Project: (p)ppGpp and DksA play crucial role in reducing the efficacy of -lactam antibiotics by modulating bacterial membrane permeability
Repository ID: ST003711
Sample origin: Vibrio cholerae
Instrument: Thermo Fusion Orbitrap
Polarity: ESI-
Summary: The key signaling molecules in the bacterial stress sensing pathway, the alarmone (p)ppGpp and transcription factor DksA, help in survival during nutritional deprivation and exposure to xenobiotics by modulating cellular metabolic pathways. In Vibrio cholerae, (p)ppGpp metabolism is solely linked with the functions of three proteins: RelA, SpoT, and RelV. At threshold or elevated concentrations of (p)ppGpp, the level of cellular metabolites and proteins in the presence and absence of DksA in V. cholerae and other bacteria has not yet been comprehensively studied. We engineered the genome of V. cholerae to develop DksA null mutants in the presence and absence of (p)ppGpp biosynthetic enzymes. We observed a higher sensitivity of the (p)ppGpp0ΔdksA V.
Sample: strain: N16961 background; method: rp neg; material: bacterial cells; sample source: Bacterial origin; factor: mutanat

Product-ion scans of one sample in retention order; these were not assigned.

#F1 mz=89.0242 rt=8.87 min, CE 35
51.3807=0.173
56.9483=0.185
71.5247=0.175
78.7061=0.167
79.6502=0.201
85.4077=0.195
85.4734=0.189
89.0241=1.000

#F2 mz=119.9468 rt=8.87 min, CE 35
61.9881=1.000
68.1008=0.040
70.9497=0.039
91.1088=0.048
96.0623=0.042
109.9559=0.044

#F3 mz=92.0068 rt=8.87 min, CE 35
55.0352=0.926
55.0665=1.000
72.9592=0.863
77.9983=0.818

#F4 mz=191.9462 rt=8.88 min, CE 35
61.9881=1.000
65.9392=0.075
133.1318=0.098
151.8649=0.109

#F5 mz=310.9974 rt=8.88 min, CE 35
61.9879=0.054
68.9954=0.364
92.9951=0.084
94.9945=0.112
112.9853=0.664
118.9657=0.144
130.9922=0.789
144.9910=0.055
146.9608=0.774
149.9974=0.053
168.9891=0.053
174.9557=0.999
180.9889=0.101
183.0118=1.000
184.0197=0.144
194.9883=0.433
246.9810=0.290
264.9915=0.090

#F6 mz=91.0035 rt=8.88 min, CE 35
55.2224=0.723
56.1367=0.778
63.3252=0.719
63.9519=0.711
66.2630=0.830
68.5362=1.000
79.7706=0.720
87.7403=0.712

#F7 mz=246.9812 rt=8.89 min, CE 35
68.9236=0.071
81.9302=0.067
87.9129=0.059
89.0981=0.066
92.9953=0.126
130.9922=1.000
149.0211=0.086
168.9624=0.075
180.9890=0.161
204.1481=0.069
246.9811=0.216

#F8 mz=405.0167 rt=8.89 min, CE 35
57.0840=0.037
61.9879=0.152
92.9951=0.045
98.9588=0.042
154.9918=0.045
192.9896=0.050
200.9046=0.041
208.9360=0.048
240.9891=1.000
246.9045=0.040
254.9863=0.199
256.9828=0.043
260.9954=0.673
281.0016=0.651
301.0078=0.176
321.0147=0.059
344.9980=0.064

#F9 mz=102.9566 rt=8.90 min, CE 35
54.6713=0.851
59.6730=0.989
59.9916=0.947
63.3042=0.860
65.3038=0.750
67.5483=0.962
74.7894=1.000
75.7149=0.838
76.2234=0.938
79.7272=0.927
81.1173=0.917
90.7124=0.917

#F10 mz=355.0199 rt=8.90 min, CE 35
61.9879=0.198
140.9952=0.149
150.9464=0.116
154.9920=0.213
182.9865=0.156
190.9925=0.636
204.9891=1.000
210.9987=0.782
220.9840=0.136
228.9885=0.134
231.0050=0.899
242.9848=0.135
248.9787=0.225
251.0109=0.278
268.9863=0.147
270.9810=0.379
274.9930=0.118
290.9874=0.129

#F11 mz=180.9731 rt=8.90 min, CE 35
67.9719=0.040
84.9902=0.044
92.9195=0.113
92.9933=0.076
104.9278=0.042
112.9853=1.000
136.8717=0.046
169.8931=0.048

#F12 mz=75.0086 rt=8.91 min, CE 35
51.4039=0.313
53.0301=0.268
56.4992=0.246
72.4859=0.237
75.0084=1.000

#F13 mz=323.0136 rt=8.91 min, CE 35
61.9881=0.577
92.9954=0.105
102.9563=0.121
119.9466=0.466
129.9753=0.115
130.9920=0.085
154.9923=0.128
178.9920=0.406
192.9891=1.000
198.9986=0.453
213.8284=0.086
216.9899=0.201
219.0042=0.378
236.9940=0.085
254.9857=0.112
258.9805=0.099
282.9817=0.146
307.0140=0.104

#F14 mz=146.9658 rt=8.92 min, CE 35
61.9881=1.000

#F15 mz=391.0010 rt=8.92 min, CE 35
61.9878=0.087
76.9001=0.021
102.9562=0.033
116.9953=0.046
119.9467=0.130
129.9752=0.037
216.9892=0.364
236.9950=0.024
244.9842=0.056
264.9901=0.032
266.9860=1.000
267.9895=0.061
286.9922=0.433
306.9981=0.138

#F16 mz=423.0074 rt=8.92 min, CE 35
61.9880=0.051
65.0686=0.025
66.0318=0.024
127.0764=0.026
211.1261=0.027
228.9892=0.052
248.9952=0.058
254.9864=0.037
256.9832=0.041
268.2679=0.027
278.9860=1.000
279.9897=0.053
294.9794=0.029
296.9964=0.039
298.9923=0.612
318.9984=0.302
320.0001=0.028
339.0040=0.064

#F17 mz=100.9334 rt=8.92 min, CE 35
50.3305=0.861
51.0800=0.797
55.8948=0.810
79.5223=0.792
84.8009=0.875
84.9894=0.757
97.5807=1.000

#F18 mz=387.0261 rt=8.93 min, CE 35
61.9880=0.277
71.0132=0.145
112.9850=0.245
136.8939=0.233
138.9063=0.192
166.9922=0.255
192.9891=0.131
202.9924=0.560
216.9890=0.967
222.9986=1.000
232.9837=0.158
236.9950=0.167
243.0046=0.833
254.9860=0.256
263.0110=0.601
282.9807=0.942
283.0171=0.265
302.9874=0.258

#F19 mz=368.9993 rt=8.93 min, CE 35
61.9880=0.353
115.9612=0.160
130.9818=0.158
136.9321=0.289
146.9605=0.199
164.9272=0.897
174.9557=0.408
178.9920=0.542
185.0016=0.157
198.9983=0.198
205.0078=0.500
216.9893=0.929
219.0046=0.239
225.0145=0.398
244.9838=1.000
264.9901=0.971
284.9962=0.565
305.0032=0.198

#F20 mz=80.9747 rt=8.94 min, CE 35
51.8124=0.996
58.1421=0.996
67.1675=1.000
69.4466=0.853

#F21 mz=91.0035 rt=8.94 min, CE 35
57.3995=0.884
72.0086=0.896
73.4659=0.881
80.7957=0.945
88.3562=1.000
88.5441=0.843

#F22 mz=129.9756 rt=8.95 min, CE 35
61.9881=1.000

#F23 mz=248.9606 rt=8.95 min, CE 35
53.0720=0.022
92.9194=0.054
99.0323=0.024
112.9853=1.000
136.9097=0.033

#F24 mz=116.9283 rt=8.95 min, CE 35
63.0868=0.042
67.9723=0.038
73.0291=0.106
99.9254=1.000
100.9256=0.089
116.9282=0.692

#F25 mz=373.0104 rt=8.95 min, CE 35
60.8893=0.035
61.9881=0.056
130.9921=0.042
154.9918=0.045
174.9557=0.076
178.9924=0.098
220.9839=0.042
228.9892=1.000
242.9860=0.255
244.9834=0.050
248.9953=0.770
249.9996=0.036
269.0019=0.442
273.0185=0.033
289.0077=0.096
292.9853=0.053
312.9903=0.055
319.2401=0.040

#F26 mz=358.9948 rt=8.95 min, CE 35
60.8904=0.023
61.9880=0.095
68.9953=0.035
92.9956=0.124
154.8976=0.028
204.9891=0.099
219.1344=0.020
232.9838=0.054
254.9859=1.000
255.9887=0.024
264.7166=0.022
274.9922=0.193
278.9867=0.047
298.9750=0.029

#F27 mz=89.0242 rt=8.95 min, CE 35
51.3207=0.129
55.2395=0.136
58.2816=0.132
60.5990=0.134
69.3813=0.141
69.5458=0.135
89.0241=1.000

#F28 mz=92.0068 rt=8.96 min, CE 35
59.4347=0.969
62.1594=0.897
76.7602=1.000
79.5272=0.913

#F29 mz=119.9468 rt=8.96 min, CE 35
52.4176=0.037
61.9881=1.000
73.2473=0.035
74.4802=0.036
75.6897=0.046
84.4450=0.038
87.4712=0.040
89.8461=0.037
96.5409=0.042
99.9087=0.042
103.7899=0.037
116.3877=0.042

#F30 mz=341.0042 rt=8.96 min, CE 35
61.9881=0.200
68.9955=0.088
119.9466=0.058
121.9432=0.053
128.1379=0.046
135.8696=0.058
146.9655=0.074
148.9937=0.041
166.9919=0.098
204.9886=0.049
214.9936=0.069
216.9890=1.000
218.9793=0.044
221.0043=0.044
232.9838=0.091
236.9953=0.783
257.0007=0.245
280.9853=0.059

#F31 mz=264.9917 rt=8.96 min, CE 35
61.9881=1.000
68.9955=0.601
87.9610=0.102
96.9599=0.427
112.9852=0.736
129.9752=0.165
130.9922=0.250
194.9881=0.099
213.8032=0.085
216.9896=0.117
219.8452=0.152
250.9106=0.094
256.8524=0.091
264.9904=0.086

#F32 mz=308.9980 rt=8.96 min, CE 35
62.8873=0.062
88.8643=0.079
104.9535=0.354
154.9916=0.102
204.9890=1.000
224.9949=0.324
228.9901=0.059
245.0010=0.066
248.9794=0.075
276.8104=0.053

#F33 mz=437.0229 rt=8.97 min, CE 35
61.9879=0.331
135.1248=0.096
150.0006=0.096
164.9270=0.507
174.9557=0.356
204.9890=0.112
216.9890=0.224
232.9144=0.197
252.9890=0.702
253.9928=0.094
266.9860=0.653
272.9951=1.000
293.0016=0.820
313.0081=0.461
332.9783=0.129
333.0136=0.103
352.9837=0.114
406.7834=0.100

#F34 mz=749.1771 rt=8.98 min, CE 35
61.9879=0.109
134.0245=0.042
139.9258=0.036
146.9654=0.072
257.8231=0.040
287.9073=0.038
371.9090=0.038
621.1297=0.061
649.9769=0.049
704.1480=0.066
705.1486=0.479
712.5479=0.040
749.1754=1.000

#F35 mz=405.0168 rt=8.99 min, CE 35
61.9881=0.283
126.0403=0.062
166.9923=0.073
190.9920=0.069
204.9891=0.095
231.0049=0.074
238.9941=0.062
240.9891=0.998
241.9928=0.066
254.9860=0.371
260.9955=0.941
270.9807=0.089
281.0017=1.000
282.9816=0.062
301.0080=0.291
321.0141=0.078
324.9914=0.087
372.9709=0.061

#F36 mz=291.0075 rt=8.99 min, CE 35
61.9879=0.103
92.9956=0.141
116.9952=0.234
118.0532=0.062
137.0494=0.078
154.9921=0.110
166.9920=0.354
186.9985=1.000
204.9891=0.141
207.0044=0.269
230.9889=0.117
250.9940=0.085
257.9764=0.063
264.7419=0.069
270.9812=0.096

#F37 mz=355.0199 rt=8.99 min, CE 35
61.9879=0.170
92.9953=0.170
116.9954=0.135
150.9464=0.119
154.9919=0.309
190.9922=0.523
204.9890=0.885
210.9985=0.895
224.9954=0.133
226.9941=0.105
229.2081=0.099
231.0049=1.000
242.9859=0.241
251.0113=0.330
268.9843=0.127
270.9810=0.472
274.9948=0.161
294.9815=0.130

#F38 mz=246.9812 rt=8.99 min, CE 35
52.9910=0.181
54.0104=0.169
61.9878=0.210
96.0507=0.195
124.0424=0.257
130.9921=1.000
160.9980=0.172
174.8460=0.199
178.9921=0.503

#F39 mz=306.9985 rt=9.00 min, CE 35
61.9879=0.067
102.9565=1.000
112.9852=0.196
116.9955=0.086
141.9499=0.054
146.9873=0.057
178.9919=0.102
192.9885=0.060
202.9930=0.073
206.9873=0.092
216.9892=0.088
220.9835=0.064
222.9988=0.060
226.9932=0.098
247.0004=0.064
266.9861=0.509
267.0025=0.083
286.9934=0.081

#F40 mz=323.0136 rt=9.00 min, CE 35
61.9881=0.919
92.9953=0.537
108.9901=0.146
119.9468=0.960
150.0021=0.195
150.0150=0.139
154.9924=0.279
178.9922=0.510
192.9891=1.000
194.9874=0.217
198.9984=0.747
216.9890=0.457
219.0043=0.662
239.0108=0.217
254.9860=0.290
258.9817=0.239
282.9813=0.513
302.9870=0.162

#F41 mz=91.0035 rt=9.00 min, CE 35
56.5343=0.981
69.0816=1.000

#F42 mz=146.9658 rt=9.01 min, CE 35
61.9881=1.000

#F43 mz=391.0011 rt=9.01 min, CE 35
61.9881=0.084
116.9951=0.022
119.9466=0.109
129.9752=0.029
216.9890=0.235
244.9840=0.026
264.9908=0.037
266.9860=1.000
267.9886=0.038
286.9923=0.398
306.9992=0.114
330.9815=0.030

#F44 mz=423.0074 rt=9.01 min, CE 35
61.9878=0.121
66.0694=0.030
92.9954=0.028
132.1180=0.029
150.9466=0.032
218.9821=0.032
228.9896=0.061
248.9954=0.104
276.9890=0.035
278.9860=1.000
279.9891=0.037
296.9966=0.041
298.9921=0.732
299.9953=0.038
318.9985=0.211
339.0049=0.036
342.9811=0.039
376.2233=0.028

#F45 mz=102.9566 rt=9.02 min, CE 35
54.1885=0.899
54.3475=0.772
70.1265=0.877
72.7623=0.885
93.7423=1.000
94.7347=0.838
99.8828=0.987

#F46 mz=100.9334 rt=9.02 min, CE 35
55.3145=0.833
65.3253=0.946
74.3605=1.000
89.5738=0.769
94.5453=0.838

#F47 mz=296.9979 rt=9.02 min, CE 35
68.9954=0.621
91.0247=0.058
92.9274=0.165
92.9952=0.201
94.9946=0.117
101.9200=0.056
102.9564=0.062
111.0557=0.068
111.0605=0.060
112.9853=0.678
132.9810=0.065
160.9760=0.059
162.9986=0.355
183.0119=1.000
183.9395=0.059
184.0196=0.115
226.9936=0.067
256.9854=0.070

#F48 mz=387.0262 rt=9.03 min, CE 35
61.9880=0.547
112.9852=0.221
136.8940=0.299
202.9920=0.335
216.9894=0.912
222.9989=0.917
232.9845=0.179
236.9953=0.321
243.0049=0.787
254.9860=0.299
260.9788=0.208
263.0105=0.557
282.9808=1.000
283.0173=0.239
286.9952=0.162
300.9912=0.160
302.9873=0.369
306.9999=0.192

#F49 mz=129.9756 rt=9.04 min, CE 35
61.9881=1.000

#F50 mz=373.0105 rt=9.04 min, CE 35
61.9880=0.089
92.9953=0.048
116.9952=0.052
146.9609=0.051
154.9921=0.049
174.9560=0.068
178.9924=0.092
216.9887=0.046
226.9934=0.048
228.9892=1.000
242.9859=0.263
246.9994=0.072
248.9952=0.889
266.9858=0.052
269.0019=0.489
272.9799=0.048
289.0084=0.155
292.9859=0.046

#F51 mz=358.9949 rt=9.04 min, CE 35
61.9879=0.086
68.9954=0.025
75.0597=0.020
92.9954=0.142
164.9265=0.027
178.2071=0.022
186.8747=0.022
204.9890=0.086
232.9839=0.059
254.9860=1.000
255.9893=0.035
274.9926=0.193
278.9865=0.037
294.9989=0.022
298.9759=0.033

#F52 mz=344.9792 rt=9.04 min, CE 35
61.9879=0.090
130.9920=0.121
168.9891=0.152
200.7821=0.061
208.9361=0.084
258.2049=0.055
264.9895=0.087
279.8449=0.055
280.9828=1.000
284.9982=0.052
304.9831=0.226
315.1771=0.053
324.9890=0.053
332.3903=0.055

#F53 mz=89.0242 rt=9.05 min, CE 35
54.1705=0.167
56.3167=0.215
59.3396=0.263
62.8610=0.204
65.3064=0.175
67.6164=0.192
67.7111=0.185
72.5750=0.214
73.1381=0.178
89.0241=1.000

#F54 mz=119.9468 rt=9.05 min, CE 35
50.4508=0.035
61.9880=1.000
62.2362=0.040
62.2410=0.042
63.1018=0.042
69.5175=0.038
107.8998=0.037

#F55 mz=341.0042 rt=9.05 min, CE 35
61.9879=0.301
69.9077=0.061
76.0544=0.062
146.9650=0.153
166.9920=0.151
194.9873=0.088
214.9932=0.073
216.9890=1.000
236.9950=0.703
254.9859=0.077
257.0017=0.220
269.9724=0.097
280.9855=0.095
281.0025=0.087

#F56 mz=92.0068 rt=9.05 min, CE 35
70.9641=1.000
86.8003=0.943
89.5597=0.866

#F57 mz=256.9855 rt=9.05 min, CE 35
86.0939=0.035
92.9954=1.000
108.9902=0.065
113.8890=0.031
140.9965=0.160
142.9920=0.079
153.1398=0.030
170.9871=0.050
180.9901=0.036
181.0200=0.031
186.9863=0.037
192.9892=0.076
198.8169=0.034
208.9840=0.167
216.9894=0.029
236.9789=0.153

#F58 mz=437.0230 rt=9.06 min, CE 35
61.9879=0.315
164.9270=0.412
174.9556=0.148
192.9894=0.097
216.9887=0.124
232.9142=0.134
252.9893=0.654
266.9861=0.596
268.9850=0.113
272.9955=1.000
286.9924=0.138
293.0014=0.686
304.9829=0.124
307.2400=0.080
313.0078=0.400
316.9846=0.082
332.9767=0.096
333.0140=0.115

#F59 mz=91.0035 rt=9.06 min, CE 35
55.0615=1.000
57.0584=0.908
72.4094=0.869
75.4499=0.902
77.8222=0.870

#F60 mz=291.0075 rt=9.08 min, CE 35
51.9605=0.101
79.0163=0.102
92.9952=0.291
93.0462=0.099
116.9953=0.313
154.9922=0.168
161.9582=0.105
162.9983=0.291
166.9922=0.563
186.9985=1.000
204.9896=0.203
207.0048=0.431
223.0466=0.119
241.7747=0.108
270.9810=0.114
285.8290=0.105
286.2785=0.105

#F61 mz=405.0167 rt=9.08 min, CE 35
51.0235=0.063
61.9879=0.201
154.9920=0.098
204.9894=0.108
231.0052=0.079
232.9842=0.089
240.9892=1.000
254.9861=0.644
256.9832=0.061
260.9956=0.893
274.9922=0.072
276.9914=0.075
281.0013=0.793
284.9775=0.073
301.0074=0.271
320.9780=0.105
321.0145=0.100
339.7660=0.062

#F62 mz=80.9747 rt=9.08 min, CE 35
50.1763=0.986
51.5953=0.811
54.2054=1.000
64.9777=0.822
74.8293=0.859
77.8429=0.863

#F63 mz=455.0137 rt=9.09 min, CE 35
61.9879=0.120
112.9854=0.074
168.1367=0.039
227.2021=0.039
240.9891=0.136
258.1369=0.037
260.9962=0.054
268.9835=0.039
281.0002=0.046
290.9860=1.000
304.9839=0.064
310.9922=0.620
311.9975=0.040
330.9987=0.410
334.9743=0.054
351.0045=0.155
371.0099=0.041
394.9935=0.051

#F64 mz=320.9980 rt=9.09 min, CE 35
61.9879=0.317
92.9953=0.273
96.9598=0.312
116.9282=0.403
116.9953=0.385
149.9858=0.329
150.0060=0.272
166.9921=0.558
170.9870=0.277
192.9888=0.268
194.9875=0.338
216.9892=1.000
232.9831=0.382
236.9950=0.676
240.9892=0.525
254.9852=0.434
260.9790=0.321
281.0027=0.534

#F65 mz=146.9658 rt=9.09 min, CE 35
61.9881=1.000

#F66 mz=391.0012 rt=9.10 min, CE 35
61.9880=0.141
85.9867=0.021
102.9564=0.042
116.9954=0.036
119.9466=0.123
129.9752=0.058
148.0020=0.023
216.9888=0.261
244.9841=0.027
264.9901=0.057
266.9860=1.000
267.9891=0.035
284.9955=0.025
286.9923=0.545
296.1639=0.025
306.9980=0.111
310.9763=0.034
330.9813=0.037

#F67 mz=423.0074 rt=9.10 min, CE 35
61.9879=0.123
92.9950=0.038
218.9817=0.032
228.9890=0.112
236.8065=0.032
248.9953=0.081
256.9840=0.057
266.9871=0.032
278.9860=1.000
279.9886=0.041
292.9835=0.061
298.9922=0.783
318.9987=0.278
339.0047=0.070
362.9893=0.041
364.2499=0.041
383.3493=0.032
410.8077=0.033

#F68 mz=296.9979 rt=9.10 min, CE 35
68.9955=0.339
70.0549=0.050
92.9274=0.198
92.9952=0.150
102.9563=0.092
112.9851=0.264
128.1467=0.054
132.9805=0.080
142.9923=0.098
146.0720=0.042
160.9755=0.084
162.9984=0.347
180.9888=0.081
183.0118=1.000
184.0196=0.198
256.9848=0.048
266.8855=0.059
296.9974=0.049

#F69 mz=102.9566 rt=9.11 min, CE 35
54.8488=0.872
58.0974=0.954
73.6161=0.838
75.0412=0.979
77.2979=0.867
77.8740=1.000
80.2430=0.867
80.5798=0.954
83.6292=0.858

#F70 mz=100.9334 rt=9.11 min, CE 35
60.6652=0.953
71.6311=1.000
79.2400=0.916
91.7563=0.812

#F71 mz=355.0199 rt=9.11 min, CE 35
92.9276=0.246
92.9954=0.248
116.9953=0.210
150.9466=0.269
154.9921=0.293
190.9921=0.591
204.9890=0.638
210.9985=1.000
218.9826=0.189
228.9891=0.245
231.0048=0.643
242.9848=0.174
251.0111=0.344
254.9884=0.214
266.9855=0.388
270.9806=0.463
294.9809=0.408
295.0001=0.263

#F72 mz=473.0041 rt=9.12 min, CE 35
61.9880=0.086
97.0634=0.041
107.9006=0.036
126.9455=0.035
129.9750=0.034
150.0023=0.048
224.9970=0.041
228.9900=0.048
278.9859=0.117
298.9925=0.092
306.9802=0.039
326.9867=0.049
328.9827=1.000
348.9885=0.462
360.3020=0.037
368.9949=0.240
380.8551=0.039
384.9901=0.037

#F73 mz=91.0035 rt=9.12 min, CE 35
55.0066=0.952
55.3153=1.000
62.4297=0.969
69.4916=0.886

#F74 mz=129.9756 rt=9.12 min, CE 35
61.9881=1.000
